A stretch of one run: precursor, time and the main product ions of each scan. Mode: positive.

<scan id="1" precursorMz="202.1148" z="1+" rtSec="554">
<MZ>161.0870 202.1147 120.0593 179.0980 79.0315 93.0474 134.0753 68.0517 162.0947 121.0671</MZ>
<h>100 27 19 10 8 7 5 3 3 3</h>
</scan>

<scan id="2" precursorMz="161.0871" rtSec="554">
<MZ>120.0592 161.0870 121.0671 79.0314 93.0474 68.0516 134.0756 67.0312 66.0359 107.0637 52.0201 138.0703 119.0638 135.0709 96.0475 81.0471</MZ>
<h>100 84 75 45 40 22 18 8 6 5 4 4 4 4 4 3</h>
</scan>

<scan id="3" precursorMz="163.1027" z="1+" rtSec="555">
<MZ>122.0750 54.0357 82.0550 81.0471 163.1027 123.0828 136.0910 95.0632 140.0858 97.0788</MZ>
<h>100 82 65 64 54 41 14 9 9 5</h>
</scan>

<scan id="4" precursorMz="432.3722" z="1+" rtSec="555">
<MZ>151.0798 432.3722 191.1122 150.0720 414.3603 123.0841 122.0761 105.0730 152.0879 95.0882 107.0523 164.0881 165.0961 135.0843 69.0719 121.0682</MZ>
<h>100 54 20 20 10 8 7 6 6 5 4 3 3 3 2 2</h>
</scan>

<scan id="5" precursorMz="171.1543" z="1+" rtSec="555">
<MZ>171.1543 72.0466 89.0736 100.1150 83.0878 55.0561 113.1108 154.1390 111.0950 113.0939 59.0625 62.9548</MZ>
<h>100 97 72 36 32 21 19 12 8 5 5 4</h>
</scan>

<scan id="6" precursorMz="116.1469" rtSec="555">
<MZ>116.1469 74.0986 98.0994 72.0830 70.0672 81.0723 75.0574 60.0463 55.0562 71.0877 58.0670 59.0624 79.0565 57.0717 71.0627 85.0419 56.0516 57.0467 73.0864</MZ>
<h>100 44 28 6 5 4 3 2 2 2 2 2 1 1 1 1 1 1 1</h>
</scan>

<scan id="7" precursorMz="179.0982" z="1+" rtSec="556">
<MZ>137.0863 95.0633 68.0516 110.0747 179.0982 138.1065 69.0467 136.0908 120.0593 97.0427 96.0584 56.0150 97.0790 83.0627 56.0514 137.1104 70.0672 162.1071 111.0949 124.0908 96.0711 161.0881</MZ>
<h>100 48 22 13 11 8 8 7 7 7 7 6 6 4 4 4 4 4 3 3 3 3</h>
</scan>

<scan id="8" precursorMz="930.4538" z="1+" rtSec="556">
<MZ>119.0892 91.0570 885.3944 767.3090 83.0517 377.0664 807.3344 421.4424 356.4160 492.2844 74.9626 461.2900 155.9409</MZ>
<h>100 80 47 10 9 5 5 5 4 4 4 3 3</h>
</scan>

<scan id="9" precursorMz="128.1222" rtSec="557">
<MZ>111.0950 70.0673 85.0786 128.1220 59.0624</MZ>
<h>100 71 31 11 8</h>
</scan>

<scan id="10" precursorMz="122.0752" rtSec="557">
<MZ>122.0750 81.0472 54.0357 95.0633 82.0549 105.0480 68.0516 104.0737 64.0203 56.0514 105.0729</MZ>
<h>100 38 15 9 8 2 2 2 1 1 1</h>
</scan>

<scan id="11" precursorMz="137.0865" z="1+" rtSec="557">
<MZ>137.0863 96.0585 110.0747 69.0468 55.0309 97.0661 95.0632 59.0623 79.0314 67.0313 120.0589 55.0436 81.0472 54.0358</MZ>
<h>100 92 34 23 23 19 14 13 11 9 8 8 6 6</h>
</scan>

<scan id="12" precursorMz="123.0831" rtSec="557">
<MZ>82.0550 123.0839 83.0628 96.0712 81.0472</MZ>
<h>100 33 10 4 4</h>
</scan>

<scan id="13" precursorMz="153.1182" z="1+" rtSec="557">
<MZ>112.0903 153.1180 111.0951 110.0746 136.0911 70.0673 95.0633 85.0785 71.0626 111.0825 69.0468 68.0517 109.0790 59.0622 54.0357 126.1064 72.0826 89.0046 148.9099 83.0632</MZ>
<h>100 80 34 29 24 22 19 15 13 9 6 6 5 4 3 3 2 2 2 2</h>
</scan>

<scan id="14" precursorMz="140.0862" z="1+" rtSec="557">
<MZ>98.0742 58.0671 122.0749 58.0307 71.0625 83.0628 140.0857 99.0581 70.0673 81.0472 95.0632 97.0791 123.0953 57.0466 56.0514 69.0720 68.0516 116.9754 108.0713 82.0676 55.0310 72.0465</MZ>
<h>100 35 30 23 19 12 11 10 9 9 9 8 7 6 6 5 5 5 5 4 4 3</h>
</scan>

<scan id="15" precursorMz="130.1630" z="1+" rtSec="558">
<MZ>130.1630 88.1147 72.0829 74.0985 57.0718 85.0786 59.0623 55.0561 87.0066 70.0672 112.0538 86.0988 87.0941 113.1110 113.0743 60.0464 96.0837 71.0624 72.0466 74.0259 78.0011 100.8757</MZ>
<h>100 35 15 12 9 6 4 3 3 2 2 2 2 1 1 1 1 1 1 1 1 1</h>
</scan>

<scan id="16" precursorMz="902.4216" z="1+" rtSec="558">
<MZ>119.0891 91.0570 885.3950 91.0623 83.0515 420.7535 129.8519</MZ>
<h>100 78 31 10 8 7 6</h>
</scan>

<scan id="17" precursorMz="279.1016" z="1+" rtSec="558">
<MZ>279.1015 219.0633 201.0523 149.0279 173.0569 113.1061 91.0567 55.9506 60.9039</MZ>
<h>100 45 38 29 5 4 3 3 3</h>
</scan>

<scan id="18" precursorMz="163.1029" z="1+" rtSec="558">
<MZ>54.0357 122.0750 81.0472 82.0550 163.1027 123.0829 136.0909 95.0634 97.0790 146.0754 140.0860 68.0515 73.9434 83.0629</MZ>
<h>100 94 84 81 33 30 16 15 8 5 5 3 3 3</h>
</scan>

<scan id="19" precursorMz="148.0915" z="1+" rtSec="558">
<MZ>148.0914 107.0636 66.0359 67.0312 105.0732 123.9678 124.9713 125.0748 80.0518 122.0750 64.9292 108.0717 121.0799</MZ>
<h>100 73 30 21 9 8 5 5 4 4 4 4 2</h>
</scan>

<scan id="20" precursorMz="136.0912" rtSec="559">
<MZ>136.0912 95.0633 109.0794 91.0569 96.0711 68.0516 96.0584 54.0357 119.0641 83.0629 81.0472 94.0682 55.0310 69.0469 107.0635 110.0744 108.0589 91.0292 93.0475 129.1227 108.0703 66.0484</MZ>
<h>100 81 56 31 29 28 12 12 6 6 6 5 5 4 4 4 4 3 3 3 3 3</h>
</scan>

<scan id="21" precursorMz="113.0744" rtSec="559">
<MZ>83.0628 96.0836 70.0673 113.0744 54.0357 72.0829 71.0625 56.0513 58.0671 85.0786 95.0632 72.0465 69.0468 68.0516 79.0564</MZ>
<h>100 63 58 24 12 9 9 9 8 7 7 4 3 2 2</h>
</scan>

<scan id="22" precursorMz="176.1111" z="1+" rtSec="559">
<MZ>135.0832 176.1110 82.0550 134.0753 95.0632 94.0555 108.0715 97.0787 161.0871 93.0474 120.0589 136.0782 108.0588 81.0472 66.0359 96.0711 68.0515 67.0438 118.0895 83.0626 115.1143 58.0073</MZ>
<h>100 83 61 47 37 27 14 11 10 10 9 7 6 6 6 5 5 5 4 4 4 4</h>
</scan>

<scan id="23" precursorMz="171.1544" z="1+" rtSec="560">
<MZ>171.1543 72.0466 89.0736 100.1150 113.1107 55.0562 83.0879 154.1383 111.0949 72.0829 70.0672 85.0783 60.0576 86.9847 50.9362</MZ>
<h>100 96 90 38 27 25 24 18 15 11 8 7 6 4 4</h>
</scan>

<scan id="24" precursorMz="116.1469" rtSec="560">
<MZ>116.1469 74.0986 98.0994 72.0829 70.0673 81.0723 58.0671 56.0513 100.1148 55.0562 75.0573 60.0464 59.0623 73.0861 71.0875 57.0718 75.1020</MZ>
<h>100 44 30 5 5 4 2 2 2 2 1 1 1 1 1 1 1</h>
</scan>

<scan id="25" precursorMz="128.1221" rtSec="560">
<MZ>111.0950 70.0673 85.0785 128.1219 59.0623</MZ>
<h>100 50 32 15 8</h>
</scan>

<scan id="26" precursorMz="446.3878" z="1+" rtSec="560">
<MZ>165.0960 428.3770 164.0880 137.1004 136.0922 205.1283 121.0686 69.0721 109.1045 119.0891 166.0997 203.1130 446.3860 149.1006 83.0880 67.0564</MZ>
<h>100 79 31 12 12 9 9 6 5 2 2 2 2 2 2 2</h>
</scan>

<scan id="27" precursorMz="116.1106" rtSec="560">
<MZ>74.0986 98.0994 116.1105 70.0672 72.0829 81.0722 71.0876 57.0718 56.0514 58.0670 79.0564 55.0561 57.0468 71.0626 60.0464 73.0863</MZ>
<h>100 62 24 11 9 8 6 4 3 3 3 3 2 2 2 2</h>
</scan>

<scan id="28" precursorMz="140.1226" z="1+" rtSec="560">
<MZ>98.0742 122.0750 58.0307 140.1222 58.0671 99.0583 71.0625 97.0789 81.0471 123.0955 56.0514 83.0629 82.0676 70.0673 95.0632 108.0715 57.0467 99.0945 68.0514 72.0463 72.0831 99.0773</MZ>
<h>100 39 18 17 15 14 9 9 7 6 6 5 5 5 5 5 4 4 3 3 3 3</h>
</scan>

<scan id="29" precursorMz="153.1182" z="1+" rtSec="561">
<MZ>112.0903 153.1179 110.0746 70.0672 111.0949 136.0910 95.0632 111.0827 85.0785 71.0625 68.0516 69.0469 109.0794 126.1065 59.0624 83.0628 54.0357 72.0831 111.0700 58.0671 84.0582 97.0789</MZ>
<h>100 55 39 31 28 26 23 22 19 12 10 6 6 5 5 3 3 3 3 3 3 2</h>
</scan>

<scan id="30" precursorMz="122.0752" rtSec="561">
<MZ>122.0750 81.0471 54.0357 95.0632 82.0549 68.0516 105.0480 82.0504 105.0732 56.0514 80.0518 104.0735</MZ>
<h>100 36 14 9 8 3 2 1 1 1 1 1</h>
</scan>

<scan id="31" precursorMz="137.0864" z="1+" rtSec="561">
<MZ>96.0585 137.0862 55.0310 110.0745 69.0468 59.0623 97.0663 79.0314 95.0632 83.0627 55.0435 120.0591 81.0471 110.0825 67.0311 68.0515 114.0698 108.0588 109.0790 122.0752 54.0356 56.0388</MZ>
<h>100 78 28 23 19 13 13 12 10 10 7 6 5 5 4 4 4 3 3 3 2 2</h>
</scan>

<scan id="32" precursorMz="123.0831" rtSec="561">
<MZ>82.0549 123.0839 83.0628 81.0471 95.0633 96.0712 54.0356</MZ>
<h>100 18 9 6 3 3 2</h>
</scan>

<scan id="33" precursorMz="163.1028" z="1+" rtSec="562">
<MZ>122.0750 163.1027 81.0471 54.0357 123.0828 82.0550 136.0908 140.0859 95.0629 109.0681 70.9896</MZ>
<h>100 59 54 50 48 39 15 10 3 2 2</h>
</scan>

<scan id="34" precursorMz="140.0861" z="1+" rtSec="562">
<MZ>98.0742 122.0749 140.0860 58.0671 58.0307 99.0582 97.0790 123.0953 82.0675 70.0673 99.0947 71.0625 56.0515 83.0629 81.0471 72.0466 95.0632 108.0714 72.0830 98.0991 57.0466 123.0781</MZ>
<h>100 43 34 20 19 19 13 10 8 7 7 7 6 6 5 5 4 4 4 4 4 4</h>
</scan>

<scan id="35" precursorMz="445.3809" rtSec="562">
<MZ>165.0960 69.0720 427.3693 83.0880 205.1283 55.0561 149.1007 57.0719 81.0723 109.1044 137.1004 97.1040 177.0959 163.1165 191.1123 95.0884 203.1126 111.1200 71.0877 67.0563 231.1447 175.1172</MZ>
<h>100 30 25 14 13 12 10 9 8 7 7 7 7 7 6 6 6 5 4 4 4 3</h>
</scan>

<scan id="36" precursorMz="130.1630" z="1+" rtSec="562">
<MZ>130.1629 88.1147 72.0829 74.0986 85.0784 57.0718 59.0623 112.0538 55.0561 70.0673 113.1107 87.0066 84.0833 87.0940 113.0748 60.0463 86.0989 96.0838 113.9676 72.0464 60.0656</MZ>
<h>100 34 20 11 10 9 7 4 3 2 2 2 2 2 2 1 1 1 1 1 1</h>
</scan>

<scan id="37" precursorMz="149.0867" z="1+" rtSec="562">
<MZ>67.0312 108.0717 149.0867 122.0748 108.0601 109.0794 81.0471 107.0635</MZ>
<h>100 13 11 10 5 4 3 3</h>
</scan>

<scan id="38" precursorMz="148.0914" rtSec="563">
<MZ>148.0913 107.0636 66.0359 67.0312 80.0518 105.0731 108.0714 125.0748 121.0797 122.0752 123.9679 64.9294 108.0593</MZ>
<h>100 70 27 18 5 5 5 3 3 3 2 2 2</h>
</scan>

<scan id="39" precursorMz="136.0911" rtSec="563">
<MZ>136.0911 95.0632 109.0794 96.0711 68.0516 91.0569 96.0585 54.0357 83.0628 55.0309 119.0643 107.0633 69.0469 81.0471 119.0393 94.0681 108.0585 120.1410</MZ>
<h>100 53 41 20 17 12 8 6 4 4 3 3 3 3 2 2 2 2</h>
</scan>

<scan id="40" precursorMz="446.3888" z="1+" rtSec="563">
<MZ>165.0959 428.3770 164.0881 136.0924 205.1284 137.1002 121.0684 69.0720 166.0995 109.1045</MZ>
<h>100 85 38 10 10 8 6 3 3 2</h>
</scan>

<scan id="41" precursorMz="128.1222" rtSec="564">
<MZ>111.0950 70.0673 85.0785 128.1220 59.0624 58.0671 86.0626</MZ>
<h>100 57 29 13 8 3 2</h>
</scan>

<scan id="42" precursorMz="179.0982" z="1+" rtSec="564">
<MZ>137.0863 95.0632 179.0981 68.0516 136.0910 110.0747 56.0150 138.1066 124.0907 97.0425 120.0590 69.0468 97.0788 96.0584 138.0703 161.0868 121.0798 162.1088 122.0753 70.0674 96.0834 94.9767</MZ>
<h>100 37 31 15 9 9 9 8 8 7 7 7 6 5 4 4 4 4 3 3 3 2</h>
</scan>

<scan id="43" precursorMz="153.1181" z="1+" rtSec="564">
<MZ>112.0903 153.1180 110.0746 111.0949 70.0672 136.0910 95.0632 111.0827 85.0786 71.0625 68.0516 69.0469 126.1059 109.0795 59.0623 72.0830 54.0357</MZ>
<h>100 54 38 30 29 26 22 21 17 11 11 7 5 4 4 3 3</h>
</scan>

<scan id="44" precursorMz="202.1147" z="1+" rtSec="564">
<MZ>161.0868 120.0593 202.1150 93.0474 79.0315 179.0979 121.0672 134.0755 68.0516 96.0469 95.0634 142.1633 119.0830 138.8567 54.0357 107.0633</MZ>
<h>100 27 19 11 9 9 6 5 5 3 3 3 3 3 3 3</h>
</scan>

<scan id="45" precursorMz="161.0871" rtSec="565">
<MZ>120.0592 161.0870 121.0673 79.0315 93.0475 68.0516 134.0753 138.0707 67.0312 135.0705 66.0359 107.0640 95.0628 52.0200 76.0867</MZ>
<h>100 85 59 35 27 15 14 9 9 6 5 5 4 3 3</h>
</scan>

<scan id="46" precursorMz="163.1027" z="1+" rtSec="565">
<MZ>54.0357 122.0750 81.0471 82.0550 163.1027 123.0828 136.0910 95.0633 140.0862 97.0789 121.0798</MZ>
<h>100 98 79 79 45 35 16 12 7 6 3</h>
</scan>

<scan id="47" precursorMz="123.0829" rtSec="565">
<MZ>82.0550 123.0840 83.0627 81.0471 96.0711 95.0633</MZ>
<h>100 26 7 6 5 2</h>
</scan>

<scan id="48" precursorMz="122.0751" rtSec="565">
<MZ>122.0750 81.0471 54.0357 82.0549 95.0631 105.0478 68.0515 82.0505 105.0728 80.0517</MZ>
<h>100 35 12 8 7 2 1 1 1 1</h>
</scan>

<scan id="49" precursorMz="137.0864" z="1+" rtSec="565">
<MZ>96.0585 137.0861 55.0310 69.0469 110.0744 79.0314 97.0663 83.0627 59.0624 95.0633 55.0435 120.0590 110.0825 108.0587 109.0793 81.0469 56.0388 94.0679 70.0673 56.0513 68.0515 114.0692</MZ>
<h>100 86 30 24 24 17 16 12 12 10 7 7 5 4 4 4 3 3 3 3 3 3</h>
</scan>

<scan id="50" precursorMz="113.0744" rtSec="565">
<MZ>83.0628 96.0837 70.0673 113.0743 54.0357 71.0625 58.0671 72.0829 69.0469 95.0631 56.0515 72.0466 68.0516 82.0674 81.0594 79.0566 71.0707 85.0786 55.0391 59.0623 104.1182</MZ>
<h>100 61 60 31 20 12 11 11 10 9 9 6 5 5 5 4 4 4 2 2 2</h>
</scan>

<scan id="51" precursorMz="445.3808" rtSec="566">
<MZ>165.0959 69.0720 427.3696 55.0561 83.0879 205.1285 149.1006 81.0721 163.1167 177.0962 97.1041 95.0885 137.1003 57.0719 203.1128 191.1124 109.1044 189.0967 67.0563 175.1168 71.0875 111.1202</MZ>
<h>100 24 21 12 12 10 9 9 7 7 7 7 7 6 6 6 5 5 4 4 4 3</h>
</scan>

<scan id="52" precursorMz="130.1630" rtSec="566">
<MZ>130.1630 88.1147 74.0986 57.0719 72.0829 87.0066 85.0785 59.0624 55.0562 78.0009 113.1105 70.0674 113.0745 86.0990 74.0261</MZ>
<h>100 38 12 11 9 4 3 3 2 1 1 1 1 1 1</h>
</scan>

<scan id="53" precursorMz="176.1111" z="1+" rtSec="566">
<MZ>135.0832 82.0550 176.1109 134.0752 95.0633 94.0556 161.0869 120.0591 93.0475 83.0628 108.0714 97.0790 86.0261 68.0515 149.0871 66.0360 94.0430 122.0747 107.0633 152.0432 136.0779 67.0435</MZ>
<h>100 74 63 61 41 37 16 15 15 15 15 10 8 7 7 7 6 5 5 5 4 4</h>
</scan>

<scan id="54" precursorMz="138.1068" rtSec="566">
<MZ>138.1067 56.0514 97.0789 121.0797 95.0633 96.0586 70.0673 83.0629 97.0427 80.0520 94.0679 68.0516 54.0357 111.0948 81.0471 82.0676 69.0469 58.0670 111.0587 108.0588 98.0743 80.0393</MZ>
<h>100 88 31 22 20 17 10 9 9 8 7 6 6 6 6 6 5 5 5 5 4 3</h>
</scan>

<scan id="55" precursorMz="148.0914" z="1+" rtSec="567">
<MZ>148.0913 107.0636 66.0359 67.0312 125.0749 108.0717 80.0518 105.0731 121.0797 122.0751 123.9680</MZ>
<h>100 60 19 14 6 4 4 3 3 2 1</h>
</scan>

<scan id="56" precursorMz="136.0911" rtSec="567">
<MZ>136.0910 95.0632 109.0794 96.0712 68.0516 91.0571 54.0358 96.0585 83.0630 94.0680 81.0473 93.0478 67.0312 108.0592 107.0635 69.0470 55.0437 55.0309 119.0639 97.0664 96.0473 56.0513</MZ>
<h>100 67 62 26 24 13 10 10 5 5 4 4 4 3 3 3 3 3 3 2 2 2</h>
</scan>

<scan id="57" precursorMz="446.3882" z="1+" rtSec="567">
<MZ>165.0959 446.3882 428.3769 164.0881 136.0924 137.1002 121.0685 205.1283 166.0991 109.1046 69.0720 55.0561</MZ>
<h>100 63 36 29 13 11 9 7 5 4 4 3</h>
</scan>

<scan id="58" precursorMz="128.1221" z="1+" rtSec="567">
<MZ>111.0950 70.0673 85.0785 128.1219 59.0623 86.0626 58.0670</MZ>
<h>100 56 33 14 8 3 2</h>
</scan>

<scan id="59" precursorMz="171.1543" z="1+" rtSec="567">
<MZ>72.0465 89.0736 171.1543 100.1151 83.0880 55.0561 111.0951 113.1109 72.0828 154.1381 60.0577 53.9138</MZ>
<h>100 83 80 47 29 21 11 9 7 6 4 4</h>
</scan>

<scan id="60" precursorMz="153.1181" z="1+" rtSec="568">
<MZ>112.0903 153.1180 110.0746 70.0673 111.0949 95.0632 136.0910 111.0827 85.0785 71.0625 68.0515 69.0468 109.0794 126.1063 54.0356 59.0623 83.0626 97.0786 72.0829 58.0671 111.0702 96.0585</MZ>
<h>100 57 40 31 27 22 22 18 17 13 10 7 6 4 4 4 4 3 3 3 2 2</h>
</scan>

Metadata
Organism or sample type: Mus musculus
MS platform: Q Exactive
Study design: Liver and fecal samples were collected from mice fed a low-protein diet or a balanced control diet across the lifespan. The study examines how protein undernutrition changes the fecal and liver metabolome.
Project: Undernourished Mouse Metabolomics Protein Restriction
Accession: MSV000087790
